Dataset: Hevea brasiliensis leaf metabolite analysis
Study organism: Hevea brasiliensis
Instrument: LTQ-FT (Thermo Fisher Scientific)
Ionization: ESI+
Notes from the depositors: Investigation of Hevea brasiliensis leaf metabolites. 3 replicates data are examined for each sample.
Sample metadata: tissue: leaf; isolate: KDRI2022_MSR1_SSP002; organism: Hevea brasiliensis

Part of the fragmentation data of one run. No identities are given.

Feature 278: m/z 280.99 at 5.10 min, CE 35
masses = [183.01, 201.12, 222.15, 223.96, 235.02, 237.12, 239.44, 240.04, 244.15, 245.10, 251.11, 253.27, 257.76, 263.05, 268.98, 270.95]
heights = [13, 3, 3, 5, 7, 7, 31, 100, 2, 4, 3, 6, 13, 11, 5, 5]

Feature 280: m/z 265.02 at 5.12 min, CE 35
masses = [223.95, 241.77]
heights = [100, 17]

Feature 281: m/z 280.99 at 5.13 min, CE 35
masses = [95.07, 147.06, 170.99, 180.95, 183.01, 195.02, 211.26, 221.15, 221.94, 223.92, 225.18, 230.03, 235.10, 237.07, 239.84, 245.18, 253.08, 257.71, 260.29, 263.03, 270.61]
heights = [3, 2, 3, 2, 15, 7, 3, 3, 5, 8, 2, 3, 8, 14, 100, 5, 17, 11, 2, 9, 4]

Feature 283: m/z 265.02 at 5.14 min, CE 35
masses = [223.96, 241.78]
heights = [100, 17]

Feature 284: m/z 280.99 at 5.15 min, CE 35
masses = [182.96, 195.03, 223.99, 224.91, 235.07, 237.06, 239.88, 245.07, 252.95, 256.92, 257.76, 260.31, 263.10]
heights = [8, 3, 2, 2, 10, 14, 100, 2, 9, 2, 10, 6, 7]

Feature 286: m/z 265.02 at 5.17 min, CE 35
masses = [223.93, 241.79]
heights = [100, 19]

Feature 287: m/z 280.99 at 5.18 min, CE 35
masses = [171.24, 183.00, 185.04, 193.03, 195.01, 221.40, 222.10, 223.00, 223.73, 225.06, 233.18, 235.01, 237.10, 239.05, 240.01, 245.11, 253.03, 255.13, 256.79, 257.89, 259.20, 260.26, 263.14, 264.84, 265.47, 266.21, 269.10, 271.82]
heights = [3, 10, 4, 2, 6, 3, 6, 5, 3, 4, 3, 14, 17, 14, 100, 8, 18, 3, 4, 8, 3, 6, 13, 4, 3, 7, 5, 4]

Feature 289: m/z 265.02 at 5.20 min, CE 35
masses = [223.96, 241.75]
heights = [100, 20]

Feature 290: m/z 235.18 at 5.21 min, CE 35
masses = [86.07]
heights = [100]

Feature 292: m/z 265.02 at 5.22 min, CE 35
masses = [223.94, 241.77]
heights = [100, 21]

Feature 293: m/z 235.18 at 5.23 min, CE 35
masses = [86.08]
heights = [100]

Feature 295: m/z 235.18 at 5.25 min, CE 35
masses = [86.09]
heights = [100]

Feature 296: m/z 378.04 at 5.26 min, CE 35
masses = [309.99]
heights = [100]

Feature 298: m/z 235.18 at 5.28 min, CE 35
masses = [86.09]
heights = [100]

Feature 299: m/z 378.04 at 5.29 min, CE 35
masses = [309.96]
heights = [100]

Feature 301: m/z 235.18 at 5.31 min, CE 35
masses = [86.10]
heights = [100]

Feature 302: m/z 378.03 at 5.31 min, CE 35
masses = [309.97]
heights = [100]

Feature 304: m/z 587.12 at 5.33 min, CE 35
masses = [269.75, 382.45, 390.85, 396.41, 409.45, 421.18, 441.11, 467.07, 471.05, 488.23, 488.88, 489.59, 497.98, 499.59, 504.58, 506.71, 507.33, 521.81, 524.78, 528.62, 535.15, 538.00, 541.10, 549.50, 566.77, 568.93, 570.05, 572.63]
heights = [6, 3, 5, 3, 10, 4, 11, 3, 4, 3, 100, 7, 6, 9, 7, 12, 3, 10, 3, 5, 3, 4, 3, 9, 5, 33, 21, 5]

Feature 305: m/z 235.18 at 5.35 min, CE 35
masses = [86.07]
heights = [100]

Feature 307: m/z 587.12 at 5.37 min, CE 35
masses = [359.01, 375.14, 390.77, 404.82, 405.42, 419.00, 425.04, 440.88, 464.10, 467.88, 472.27, 475.53, 487.09, 488.92, 489.74, 498.13, 506.86, 535.04, 535.77, 537.96, 547.64, 553.88, 555.40, 556.21, 569.13, 570.20, 571.06, 580.75]
heights = [3, 2, 8, 3, 3, 2, 3, 11, 4, 6, 2, 6, 7, 100, 5, 8, 18, 10, 7, 20, 3, 3, 8, 3, 7, 5, 3, 6]

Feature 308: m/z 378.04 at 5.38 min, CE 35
masses = [309.98]
heights = [100]

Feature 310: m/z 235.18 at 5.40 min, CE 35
masses = [86.08]
heights = [100]

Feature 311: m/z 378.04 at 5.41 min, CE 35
masses = [309.98]
heights = [100]

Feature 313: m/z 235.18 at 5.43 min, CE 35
masses = [86.08]
heights = [100]

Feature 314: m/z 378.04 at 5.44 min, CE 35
masses = [309.98]
heights = [100]

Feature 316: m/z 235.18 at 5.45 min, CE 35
masses = [86.10]
heights = [100]

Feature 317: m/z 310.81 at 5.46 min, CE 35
masses = [174.91, 204.01, 212.83, 244.02, 246.04, 247.11, 267.91, 282.00, 283.01, 292.79]
heights = [64, 3, 100, 6, 9, 3, 7, 17, 2, 3]

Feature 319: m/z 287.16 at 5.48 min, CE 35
masses = [187.11, 189.19, 212.84, 240.80, 243.01]
heights = [6, 3, 100, 2, 4]

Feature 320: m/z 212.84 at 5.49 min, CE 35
masses = [84.01, 91.88, 97.02, 102.08, 110.40, 117.14, 123.52, 127.72, 154.15, 167.08, 169.18, 170.17, 177.25, 184.12, 194.01, 196.10]
heights = [17, 6, 3, 4, 4, 14, 4, 4, 20, 6, 100, 4, 7, 12, 10, 56]

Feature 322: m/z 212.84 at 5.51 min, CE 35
masses = [169.13, 171.35, 185.25, 195.09, 196.16]
heights = [20, 2, 5, 21, 100]

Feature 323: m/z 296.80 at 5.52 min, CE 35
masses = [212.85]
heights = [100]

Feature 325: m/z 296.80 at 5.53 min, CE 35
masses = [212.85]
heights = [100]

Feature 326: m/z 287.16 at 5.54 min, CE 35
masses = [86.31, 128.17, 141.05, 169.18, 185.29, 185.93, 212.88, 215.32, 241.09, 242.85, 258.92, 269.00]
heights = [6, 5, 6, 4, 2, 6, 100, 6, 7, 8, 7, 5]

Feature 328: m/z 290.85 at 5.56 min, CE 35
masses = [122.99, 206.86]
heights = [3, 100]

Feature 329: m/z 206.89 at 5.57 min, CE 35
masses = [122.90]
heights = [100]

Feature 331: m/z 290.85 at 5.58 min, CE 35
masses = [123.01, 206.85]
heights = [3, 100]

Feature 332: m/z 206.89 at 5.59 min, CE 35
masses = [122.91]
heights = [100]

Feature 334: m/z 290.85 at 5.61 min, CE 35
masses = [123.01, 206.94]
heights = [2, 100]

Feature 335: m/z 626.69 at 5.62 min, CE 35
masses = [290.86, 374.74, 458.55, 520.49, 541.94, 542.62, 580.41, 608.29, 609.25]
heights = [3, 2, 25, 4, 27, 100, 2, 10, 2]

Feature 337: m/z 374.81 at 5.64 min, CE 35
masses = [290.75]
heights = [100]

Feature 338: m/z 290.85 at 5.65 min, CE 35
masses = [122.98, 206.86]
heights = [3, 100]

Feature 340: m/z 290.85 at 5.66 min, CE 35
masses = [122.99, 206.86]
heights = [3, 100]

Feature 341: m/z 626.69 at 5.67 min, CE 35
masses = [290.70, 374.99, 379.60, 388.77, 395.10, 396.14, 404.43, 413.20, 414.16, 416.26, 451.27, 458.38, 462.86, 498.97, 520.72, 527.76, 540.05, 541.90, 542.58, 554.91, 568.63, 580.77, 584.70, 594.28, 603.93, 608.28, 609.40, 610.04]
heights = [5, 4, 5, 3, 6, 12, 4, 16, 28, 4, 5, 35, 5, 4, 7, 3, 4, 51, 100, 3, 4, 3, 23, 14, 6, 72, 11, 3]

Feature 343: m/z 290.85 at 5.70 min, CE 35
masses = [122.97, 206.86]
heights = [3, 100]

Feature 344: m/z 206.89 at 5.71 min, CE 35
masses = [122.89]
heights = [100]

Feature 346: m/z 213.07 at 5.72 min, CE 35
masses = [195.07, 196.04]
heights = [16, 100]

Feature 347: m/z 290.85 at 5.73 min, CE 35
masses = [122.95, 206.87]
heights = [3, 100]

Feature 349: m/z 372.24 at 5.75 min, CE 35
masses = [154.13, 198.13]
heights = [11, 100]

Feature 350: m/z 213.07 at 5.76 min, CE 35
masses = [195.12, 196.07]
heights = [18, 100]

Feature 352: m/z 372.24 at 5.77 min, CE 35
masses = [154.16, 198.15]
heights = [11, 100]

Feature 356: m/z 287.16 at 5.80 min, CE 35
masses = [106.96, 158.14, 169.23, 171.94, 175.11, 185.22, 186.21, 187.14, 188.83, 197.19, 198.16, 209.14, 211.03, 212.93, 213.92, 214.95, 219.10, 224.99, 226.11, 241.10, 242.09, 243.48, 245.23, 251.10, 255.86, 269.08, 270.03, 277.73]
heights = [4, 3, 3, 5, 10, 9, 38, 3, 9, 8, 4, 13, 24, 100, 4, 4, 11, 5, 7, 18, 13, 3, 2, 74, 7, 33, 8, 6]
